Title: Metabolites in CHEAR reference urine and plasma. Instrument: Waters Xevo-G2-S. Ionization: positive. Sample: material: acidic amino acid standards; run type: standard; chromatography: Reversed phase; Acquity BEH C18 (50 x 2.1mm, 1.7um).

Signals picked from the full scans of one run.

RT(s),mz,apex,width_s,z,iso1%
279,292.016,3.3e2,10,-,-
279,273.047,3.3e2,12,-,-
279,503.138,2.9e2,11,-,-
281,236.069,7.6e2,10,-,-
281,90.523,4.3e2,12,-,-
281,111.040,3.1e2,8,-,-
282,279.112,8.3e2,8,-,-
282,292.023,6.6e2,10,-,-
282,157.079,2.9e2,11,-,-
282,154.994,2.8e2,9,-,-
283,115.054,1.1e3,6,-,-
283,139.985,7.3e2,17,-,-
283,547.090,5.9e2,16,-,-
283,186.545,5.7e2,6,-,-
284,291.029,7.7e2,25,-,-
284,81.523,5.9e2,16,-,-
284,115.059,4.8e2,10,-,-
284,130.065,2.9e2,7,-,-
284,104.104,2.6e2,7,-,-
285,251.058,5.0e2,11,-,-
285,154.075,4.3e2,18,-,-
285,359.082,3.5e2,10,-,-
285,276.058,3.1e2,16,-,-
286,501.119,9.1e2,6,-,-
286,397.100,8.8e2,7,-,-
286,110.017,7.1e2,17,-,-
286,874.063,3.5e2,14,-,-
287,327.979,6.9e2,19,-,-
287,276.041,5.0e2,12,-,-
287,171.101,3.1e2,8,-,-
287,171.152,2.6e2,7,-,-
288,144.002,8.2e2,11,-,-
288,502.098,4.6e2,21,-,-
288,102.536,4.5e2,5,-,-
288,158.004,3.0e2,12,-,-
288,266.940,2.7e2,7,-,-
289,525.106,9.4e2,19,-,-
289,348.082,7.2e2,8,-,-
289,251.085,6.6e2,12,-,-
289,221.022,6.4e2,13,-,-
289,81.520,4.8e2,7,-,-
290,296.013,1.0e3,8,-,-
290,350.981,6.1e2,21,-,-
290,141.957,5.6e2,12,-,-
290,239.065,4.8e2,13,-,-
290,174.956,4.7e2,13,-,-
290,501.083,4.4e2,10,-,-
290,582.087,3.6e2,7,-,-
290,379.984,1.9e2,8,-,-
292,118.080,6.5e2,18,-,-
292,172.950,5.4e2,26,-,-
292,569.076,5.1e2,19,-,-
292,858.104,3.9e2,13,-,-
293,168.083,7.9e2,18,-,-
293,122.552,7.7e2,5,-,-
293,585.041,5.6e2,18,-,-
293,275.037,3.3e2,7,-,-
293,273.047,2.8e2,8,-,-
294,168.079,9.9e2,8,-,-
294,115.054,9.7e2,12,-,-
294,309.076,8.1e2,6,-,-
294,402.081,5.9e2,6,-,-
294,601.017,5.1e2,8,-,-
295,157.094,1.1e3,11,-,-
295,157.082,7.1e2,9,-,-
295,618.118,5.4e2,6,-,-
295,312.023,4.5e2,9,-,-
295,297.038,3.2e2,7,-,-
295,155.077,2.6e2,7,-,-
296,254.078,8.0e2,37,-,-
296,154.070,7.0e2,13,-,-
296,156.087,6.2e2,11,-,-
296,143.992,5.6e2,12,-,-
296,270.019,5.2e2,9,-,-
297,238.045,9.0e2,7,-,-
297,186.956,8.9e2,8,-,-
297,254.048,3.3e2,21,-,-
298,178.126,1.0e3,7,-,-
298,172.111,9.1e2,18,-,-
298,158.971,7.5e2,16,-,-
298,280.096,6.6e2,8,-,-
298,195.543,6.3e2,19,-,-
298,194.125,5.2e2,9,-,-
298,158.004,3.3e2,10,-,-
299,237.059,1.1e3,8,-,-
299,259.027,1.1e3,7,-,-
299,372.066,8.6e2,10,-,-
299,309.092,6.1e2,6,-,-
299,311.988,5.8e2,10,-,-
299,146.057,5.7e2,7,-,-
299,251.067,5.6e2,25,-,-
299,429.062,5.1e2,16,-,-
299,447.051,4.0e2,12,-,-
299,98.513,3.5e2,6,-,-
300,367.082,1.1e3,8,-,-
300,186.537,1.1e3,8,-,-
300,711.151,1.1e3,10,-,-
300,497.029,6.5e2,9,-,-
300,171.104,5.8e2,9,-,-
300,327.985,5.4e2,9,-,-
